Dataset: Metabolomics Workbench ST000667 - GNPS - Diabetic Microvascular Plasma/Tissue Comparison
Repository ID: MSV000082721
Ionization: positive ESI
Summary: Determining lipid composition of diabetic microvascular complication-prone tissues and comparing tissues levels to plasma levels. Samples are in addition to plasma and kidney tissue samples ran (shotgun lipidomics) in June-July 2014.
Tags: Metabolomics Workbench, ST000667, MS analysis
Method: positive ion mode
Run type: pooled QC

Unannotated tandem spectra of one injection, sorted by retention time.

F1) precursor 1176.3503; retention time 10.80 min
266.9989=12.8 281.0497=23.3 299.0623=10.5 341.0183=26.1 342.0177=14.6
355.0693=100.0 356.0647=35.1 357.0664=25.1 371.0990=85.9 372.1009=37.1
373.0962=21.9 429.0876=50.1 430.0848=28.5 431.0852=15.2 445.1166=44.3
446.1161=31.5 447.1162=17.7 1158.0248=12.4

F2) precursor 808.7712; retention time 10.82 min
184.0704=3.9 313.2743=6.0 509.4943=31.6 535.5069=100.0 537.4871=12.9
537.5189=55.7 549.4781=19.6 551.4885=12.0 563.5142=14.8 563.5363=17.5
748.5490=4.7 791.6097=4.8 791.7555=4.8 808.7675=78.2

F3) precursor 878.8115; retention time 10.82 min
239.2374=3.2 265.2529=4.9 551.4993=14.6 577.5130=100.0 579.5280=82.6
605.5436=99.5 861.7819=6.1 875.9800=5.1 878.8060=57.7

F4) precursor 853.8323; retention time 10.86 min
551.4995=31.4 552.5030=55.4 579.5302=48.8 580.5341=100.0

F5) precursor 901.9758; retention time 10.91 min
579.5321=23.9 599.4933=4.0 601.5157=54.5 602.5193=100.0 603.5297=28.4
604.5346=57.4 866.7593=3.2 884.7739=20.6

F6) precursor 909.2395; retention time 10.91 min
59.0634=28.8 577.5160=3.7 578.5157=4.4 579.5210=7.3 603.5280=4.8
604.5319=15.9 605.5378=45.7 606.5403=83.8 607.5475=100.0 608.5560=82.9
609.5598=53.7 610.5728=7.6 625.5116=3.5 627.5242=4.4 634.5699=7.9
635.5754=7.2 891.8076=4.2

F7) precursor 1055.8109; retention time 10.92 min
116.9667=3.6 195.0349=100.0 281.0485=10.2 341.0206=3.6 355.0665=16.5
356.0710=5.9 371.1014=15.1 429.0849=12.6 430.0864=3.8 445.1140=7.7
504.1075=3.8 871.7640=13.4 873.7950=4.3 883.7697=3.4 909.7784=3.5
910.7900=4.4 1037.9784=5.3 1038.7439=5.4

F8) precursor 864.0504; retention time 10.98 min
563.5367=51.6 564.5402=100.0 577.5153=8.4 578.5195=14.3 589.5513=23.2
590.5549=56.3 592.5743=3.5 603.5334=3.7 604.5333=8.0 846.7965=20.1

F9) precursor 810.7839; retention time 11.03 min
509.4854=3.5 537.4727=3.4 537.5186=100.0 551.4974=13.2 565.5542=8.7
793.7592=13.8 810.7922=4.4

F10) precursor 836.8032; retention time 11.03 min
537.5192=73.8 551.4982=5.3 563.5337=100.0 565.5535=10.1 577.5144=18.3
819.7709=16.0 836.7946=56.1

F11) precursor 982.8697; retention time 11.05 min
597.4841=4.6 599.4968=8.1 601.5082=1.7 603.5276=0.9 605.5300=0.9
607.5676=0.8 627.5264=1.5 633.5833=1.8 659.5872=1.4 661.6149=1.1
681.5695=1.3 683.5938=5.7 685.6061=14.7 687.6201=5.6 709.5959=0.9
897.7776=1.3 965.8452=11.8 982.8657=100.0

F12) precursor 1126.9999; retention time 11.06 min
261.2173=9.2 547.4683=10.9 549.4816=8.0 571.4724=21.4 573.4824=54.4
575.4998=42.6 577.5192=17.7 599.5035=38.7 601.5069=13.7 603.5300=12.1
827.7041=34.2 829.7233=26.1 835.7066=7.2 853.7197=100.0 855.7421=65.5
881.7529=9.2 886.7799=8.2 1109.9586=19.5

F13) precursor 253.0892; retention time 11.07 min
59.0631=40.9 88.9357=5.1 114.9516=5.1 116.9679=87.1 134.9793=5.9
195.0349=100.0 253.0865=12.3

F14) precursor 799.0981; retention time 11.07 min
217.0168=62.8 411.0438=100.0 587.0685=4.0 605.0703=29.0 799.1027=15.4

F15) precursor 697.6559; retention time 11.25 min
59.0632=50.9 59.0886=2.1 95.0809=2.2 120.9655=4.1 369.3544=3.2
577.5177=22.2 599.4749=8.2 599.5048=10.4 697.6594=100.0

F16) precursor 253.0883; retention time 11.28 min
59.0626=34.6 114.9517=3.5 116.9686=68.6 134.9788=5.7 152.9882=4.4
195.0364=100.0 253.0888=13.6

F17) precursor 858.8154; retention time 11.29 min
184.0724=13.4 369.3488=37.8 370.3559=23.2 559.5453=80.0 561.5550=100.0
568.9990=10.4 673.5041=5.7 673.5994=11.4 673.6136=4.3 673.6360=5.7
717.4844=5.9 738.5751=46.9 756.5878=31.6 756.6152=9.0 798.5706=18.5
798.5981=3.1 798.6165=13.9 841.7793=22.2

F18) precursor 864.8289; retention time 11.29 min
549.4894=3.1 563.5340=28.5 565.5526=90.1 577.5132=18.2 591.5651=100.0
593.5798=23.1 605.5529=13.1 619.5932=6.0 782.5754=3.1 847.7831=11.4
847.8207=10.4 864.8260=85.0

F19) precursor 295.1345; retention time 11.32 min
116.9681=62.5 134.9790=6.1 195.0355=93.5 237.0826=100.0 295.1352=3.5

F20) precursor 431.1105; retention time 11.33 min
116.9678=21.6 134.9790=3.7 195.0356=68.3 237.0811=100.0 431.1076=9.0

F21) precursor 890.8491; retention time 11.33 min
547.4697=2.8 563.5278=2.9 575.4987=14.6 589.5517=9.6 591.5621=55.0
593.5806=70.2 603.5255=13.2 617.5804=41.1 619.5938=11.2 645.6100=2.4
803.5399=3.6 803.5659=3.3 873.8229=7.7 890.8369=100.0

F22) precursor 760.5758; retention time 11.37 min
184.0741=28.1 281.0384=1.2 281.0532=2.9 283.0447=4.1 355.0659=4.3
356.0612=1.3 371.0504=2.0 371.0997=8.0 417.0358=1.4 429.0962=2.2
431.0861=3.3 445.1174=5.9 505.1032=7.1 535.3345=1.6 760.5766=100.0

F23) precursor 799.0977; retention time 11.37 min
217.0171=49.7 411.0427=100.0 605.0695=29.5 799.0977=18.9

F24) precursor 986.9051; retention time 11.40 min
575.4963=2.9 601.5117=8.7 603.5295=19.1 659.5903=1.1 685.6033=5.1
687.6201=36.9 689.6365=13.4 713.6349=3.1 969.8694=3.7 986.8987=100.0

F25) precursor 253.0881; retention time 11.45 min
59.0634=37.2 88.9376=3.0 114.9519=3.1 116.9685=73.2 134.9785=7.0
195.0357=100.0 253.0900=11.9

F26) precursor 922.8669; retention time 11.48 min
509.4513=1.5 523.4708=2.6 537.4827=4.3 551.4990=11.9 565.5109=1.2
577.5972=1.1 579.5323=3.3 593.5391=1.1 607.5590=3.0 621.5739=9.2
635.5957=5.2 649.6081=35.1 663.6272=8.3 677.6426=7.2 840.7906=1.8
922.8659=100.0

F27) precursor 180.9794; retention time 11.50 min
61.0716=22.6 64.9295=27.2 64.9370=11.7 98.9778=7.2 122.9810=24.1
139.9691=100.0 150.9871=17.8

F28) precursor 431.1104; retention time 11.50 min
116.9682=17.3 195.0351=68.2 237.0819=100.0 431.1129=9.0

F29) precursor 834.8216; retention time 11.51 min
184.0716=5.1 371.1021=2.9 519.5179=10.2 533.5319=6.5 535.5394=46.0
549.4712=2.9 561.5566=57.5 563.4996=4.7 563.5719=27.5 575.4766=2.4
575.5087=2.0 747.4632=2.7 747.4833=16.5 747.5103=11.6 817.7887=3.6
817.8145=2.6 817.8614=4.3 834.8186=100.0

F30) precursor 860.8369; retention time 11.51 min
517.4876=4.4 533.5218=6.2 559.5467=3.2 561.4708=4.0 561.5551=50.4
563.5094=2.3 563.5744=36.5 587.4962=1.8 587.5741=18.8 589.5850=19.6
589.6190=4.8 601.5231=6.2 675.6238=13.8 842.8819=3.4 843.8863=2.2
860.8298=100.0

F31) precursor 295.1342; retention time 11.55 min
116.9681=57.9 134.9781=6.4 195.0354=96.4 237.0822=100.0 295.1335=4.0

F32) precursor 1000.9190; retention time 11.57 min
575.4951=2.1 589.5151=0.7 601.5123=18.9 603.5335=1.3 629.5449=2.6
673.6011=1.0 687.6135=1.5 699.6312=0.8 701.6351=24.0 703.6496=21.8
727.6592=0.8 729.6569=0.8 982.9619=0.7 983.8842=4.0 983.9390=0.8
1000.9114=100.0

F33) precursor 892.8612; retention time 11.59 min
323.0928=4.3 575.3784=6.7 577.5157=18.6 591.3613=3.9 591.5622=13.5
593.3745=6.1 593.5843=92.6 605.5408=5.9 619.5980=100.0 621.6206=9.9
647.6400=6.6 827.6538=24.5 834.5912=5.3 845.6548=23.2 857.6980=33.5
875.7172=14.4 875.8369=21.0 892.8537=86.9

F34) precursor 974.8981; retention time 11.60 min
547.4704=0.8 561.4810=0.6 575.5006=9.9 589.5137=2.1 603.5272=7.8
673.6082=3.7 675.6230=12.7 677.6373=13.6 687.6198=1.0 689.6495=1.6
701.6396=8.7 703.6535=5.5 717.6720=0.6 729.6578=0.6 854.7608=0.6
939.9670=0.8 957.8795=0.9 974.8973=100.0

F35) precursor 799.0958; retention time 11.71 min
217.0172=58.4 393.0343=3.3 411.0435=100.0 587.0610=4.2 605.0709=31.5
799.1020=17.4

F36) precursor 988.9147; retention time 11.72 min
575.4992=6.3 603.5294=22.6 687.6223=6.5 689.6378=34.7 691.6553=9.3
715.6547=5.9 717.6704=2.2 988.9167=100.0

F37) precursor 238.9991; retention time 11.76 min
79.9495=3.1 80.9497=8.2 88.9782=2.1 116.9669=14.2 117.9698=7.4
118.9813=5.0 163.0783=10.6 180.9798=15.3 195.0384=2.0 196.0352=4.8
197.0400=18.8 238.9985=100.0

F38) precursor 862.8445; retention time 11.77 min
519.5089=4.1 533.5229=8.8 535.5414=2.6 547.5415=6.3 561.5499=6.7
563.4805=2.7 563.5055=5.2 563.5710=42.3 575.4967=2.1 575.5704=4.6
577.5165=3.9 577.5903=3.9 589.5139=5.2 589.5859=39.4 591.6017=34.2
808.8557=2.1 845.8304=2.3 862.8519=100.0

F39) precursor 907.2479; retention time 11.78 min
221.0820=2.1 222.0829=3.1 281.0491=3.4 341.0087=2.4 341.0298=2.0
342.0269=2.9 355.0679=8.4 356.0682=5.0 429.0909=10.9 430.0887=12.8
604.5280=2.3 605.5378=8.6 606.5495=2.4 607.5574=7.9 871.8835=1.9
871.9431=3.3 889.8286=2.0 907.2523=100.0

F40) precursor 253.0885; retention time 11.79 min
59.0632=37.7 88.9376=3.4 114.9528=3.2 116.9682=72.9 134.9788=6.0
152.9883=3.0 195.0358=100.0 253.0874=12.9

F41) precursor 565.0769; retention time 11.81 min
195.0350=25.9 310.9951=4.2 329.0051=14.8 371.0526=100.0 565.0729=6.3

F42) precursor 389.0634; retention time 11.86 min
116.9680=32.2 134.9784=4.3 195.0352=100.0 371.0522=19.7 389.0630=7.5

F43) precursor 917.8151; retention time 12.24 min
59.0633=6.8 612.8885=1.4 618.5407=0.7 723.4910=5.4 776.5737=1.2
822.4767=1.2 830.5671=14.6 835.6644=4.5 840.4626=1.2 840.4945=2.9
852.5378=0.8 854.4794=3.3 857.5046=6.7 864.5383=1.7 882.5536=2.1
917.8151=100.0

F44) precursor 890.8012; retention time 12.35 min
59.0635=3.2 591.5242=10.6 603.5264=3.6 603.5479=1.4 705.5840=4.1
705.6328=2.1 803.5415=34.9 830.7695=1.7 832.5888=1.7 890.7919=100.0

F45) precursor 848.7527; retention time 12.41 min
549.4824=20.2 551.5002=14.1 575.4987=52.1 577.5143=19.5 603.5341=3.2
663.6166=8.2 848.7628=100.0

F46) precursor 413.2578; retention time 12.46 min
146.8734=4.2 148.8875=10.3 195.0365=5.4 217.0171=20.8 218.0213=14.0
219.0222=19.5 232.9815=76.2 248.9713=4.9 250.9929=33.8 293.0035=89.9
301.1402=5.1 311.0134=38.9 330.9683=7.0 344.9827=5.6 352.9713=3.9
353.0248=15.8 353.0540=6.5 413.2635=100.0

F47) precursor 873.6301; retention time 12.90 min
184.0733=10.3 573.4924=7.2 574.4854=8.9 575.4943=5.8 576.5007=14.1
599.5032=6.3 600.4957=4.5 602.5171=10.5 687.6216=9.7 688.6232=100.0
769.4701=4.8 813.3397=3.3 856.7571=5.4 873.6374=94.1

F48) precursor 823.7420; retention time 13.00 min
523.4695=3.1 524.4716=6.9 549.4836=21.5 550.4865=35.2 552.4973=7.8
577.5003=3.2 578.5176=4.0 741.5054=1.8 745.5261=17.3 763.4705=4.6
763.5383=60.4 823.7507=100.0

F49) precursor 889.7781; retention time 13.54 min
59.0634=8.6 590.5178=1.7 591.5317=1.3 602.5165=1.7 704.6556=12.6
802.5367=4.7 802.5590=1.5 829.4978=2.3 889.7889=100.0

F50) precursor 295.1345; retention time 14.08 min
116.9684=56.1 134.9789=7.1 195.0358=93.3 237.0829=100.0 295.1356=4.2

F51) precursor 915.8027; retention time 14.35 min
59.0646=10.1 195.0347=2.0 238.9970=2.9 253.0911=9.1 629.7416=2.3
721.4360=2.5 721.4889=11.6 721.5170=13.8 795.4699=3.9 795.5057=3.9
833.5890=12.1 845.4476=2.7 853.5489=1.4 855.3826=5.4 855.5498=1.4
857.5159=4.1 915.8009=100.0

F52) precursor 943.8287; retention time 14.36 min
59.0626=3.0 59.0765=0.5 749.5724=1.0 773.5043=3.0 825.5223=3.1
865.5705=7.3 883.4816=8.5 883.5554=5.3 943.8270=100.0

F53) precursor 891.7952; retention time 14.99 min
59.0634=6.9 804.5361=10.6 804.5676=2.5 831.5177=0.9 891.8045=100.0

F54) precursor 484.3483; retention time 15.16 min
175.0159=12.6 231.0777=16.6 355.2018=28.8 411.2645=100.0 423.9691=5.5
467.3272=3.4 484.3498=11.4

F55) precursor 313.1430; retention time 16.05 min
62.9839=22.1 91.0557=83.4 104.9928=6.5 105.0293=45.9 128.9544=3.4
144.9848=20.4 149.0228=100.0 187.0304=17.2 205.0859=25.6 226.9870=93.2
269.0340=56.0 313.1438=31.6

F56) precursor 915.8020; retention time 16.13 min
59.0637=4.7 253.0847=5.0 668.4299=2.3 721.4913=24.3 721.5646=4.3
791.8621=1.3 853.5720=1.3 855.4664=6.6 855.5234=9.9 915.8126=100.0

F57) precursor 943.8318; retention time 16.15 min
59.0637=5.0 749.3990=0.5 749.4955=0.5 805.4065=2.2 861.7017=1.1
865.5419=13.0 881.7650=2.3 883.4286=1.1 883.4925=4.6 885.5723=0.6
923.7957=1.7 925.5294=1.7 943.8317=100.0

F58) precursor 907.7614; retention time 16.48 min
625.5123=1.6 825.6850=1.4 847.5093=1.8 907.7620=100.0

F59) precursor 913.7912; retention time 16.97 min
59.0612=2.0 719.4445=3.5 719.5554=3.5 826.5488=1.3 853.5579=15.5
913.7968=100.0

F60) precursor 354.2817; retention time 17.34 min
59.0516=7.7 59.0626=10.1 87.0449=4.7 103.0765=35.4 104.9926=11.8
128.9516=4.6 148.8909=3.9 175.1310=18.6 186.9930=18.7 232.9822=7.7
233.9833=9.9 268.9967=14.5 271.9726=24.6 294.0051=5.9 312.9711=7.1
319.2603=7.6 337.2228=8.1 354.2842=100.0

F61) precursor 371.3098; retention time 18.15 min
59.0634=23.8 116.9682=47.5 129.0553=3.0 134.9784=5.1 184.8560=6.0
195.0361=100.0 232.9826=5.6 250.9926=4.5 268.9513=10.1 293.0046=8.0
294.9975=4.2 310.9980=17.4 329.0057=23.2 353.0403=8.3

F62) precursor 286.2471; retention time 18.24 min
59.0630=100.0 81.0713=3.3 96.9579=3.1 121.1018=3.7 124.9891=6.6
159.1163=3.8 203.0005=3.9 251.1649=4.3 251.1983=15.6 251.2389=4.3
269.1685=9.5 269.2078=13.5 269.2235=6.0 269.2492=8.0 286.2473=23.1

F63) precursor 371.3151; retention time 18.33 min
59.0636=35.5 116.9684=46.2 129.0558=6.0 195.0356=100.0 232.9819=9.1
250.9942=8.8 268.9489=12.3 293.0043=13.8 295.0017=3.4 310.9785=3.9
311.0011=11.3 311.0155=5.4 329.0066=23.5 353.0401=4.7 354.2028=3.7

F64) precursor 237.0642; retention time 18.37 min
88.9378=5.5 98.9762=23.0 114.9526=4.8 116.9683=100.0 134.9791=10.4
158.9971=11.2 159.0325=6.2 177.0070=3.6 195.0356=80.3

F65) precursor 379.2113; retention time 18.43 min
149.0233=6.4 154.9329=5.2 172.9435=11.7 196.9430=7.0 214.9530=100.0
216.9520=5.1 232.9635=18.8 256.9645=27.0 256.9990=8.3 257.9684=3.6
258.9536=28.7 274.9725=9.4 275.0111=12.3 276.9570=6.5 298.9526=10.2
318.9503=9.9 319.0021=10.8 336.9918=7.3

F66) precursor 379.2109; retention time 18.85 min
149.0229=6.2 154.9330=4.5 172.9434=12.5 196.9413=5.8 214.9531=100.0
232.9637=18.9 256.9638=21.2 256.9998=8.8 257.9659=3.7 258.9428=11.7
258.9613=11.6 274.9723=7.3 275.0103=10.6 276.9577=13.1 298.9484=3.1
318.9494=3.5 318.9951=7.8 337.0080=3.0

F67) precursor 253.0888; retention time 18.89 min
59.0633=38.2 116.9682=71.4 134.9787=5.6 195.0353=100.0 253.0879=10.6

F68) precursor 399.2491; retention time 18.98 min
57.0722=2.8 59.0630=4.8 101.0971=3.2 174.9377=11.0 180.9811=4.0
199.0727=20.7 214.9529=16.2 216.9492=4.6 256.9639=25.2 258.9597=3.0
274.9723=9.2 276.9469=4.2 278.9350=4.2 296.9536=3.5 299.1610=35.6
338.9666=66.8 356.9758=12.7 399.2469=100.0

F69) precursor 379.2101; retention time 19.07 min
149.0231=10.8 154.9340=8.3 172.9457=12.8 196.9412=9.7 214.9528=100.0
232.9571=5.9 232.9703=34.8 234.9062=8.9 256.9636=32.6 256.9926=17.7
257.0028=5.9 258.9523=6.8 258.9642=5.2 275.0101=17.6 292.9916=6.7
293.0266=5.6 318.9503=7.1 336.9783=9.5

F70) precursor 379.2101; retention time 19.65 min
149.0242=9.0 154.9335=5.8 172.9427=16.6 196.9427=6.2 214.9530=100.0
232.9646=20.7 256.8824=5.1 256.9631=28.2 257.0010=12.8 258.9419=11.1
258.9639=14.5 274.9743=13.1 275.0095=11.4 276.9661=13.1 298.9457=5.4
318.9747=8.0 319.0019=8.7 337.0134=7.3

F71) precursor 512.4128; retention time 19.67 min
89.0639=7.7 133.0869=21.6 177.1124=11.3 195.0383=4.9 283.1753=5.9
306.8845=5.1 327.1945=43.4 347.8946=5.5 351.1375=7.1 391.9609=8.7
391.9831=11.0 392.1512=4.6 407.9581=4.7 409.9903=10.7 429.9919=4.9
485.9424=5.2 495.3810=7.8 512.4061=100.0
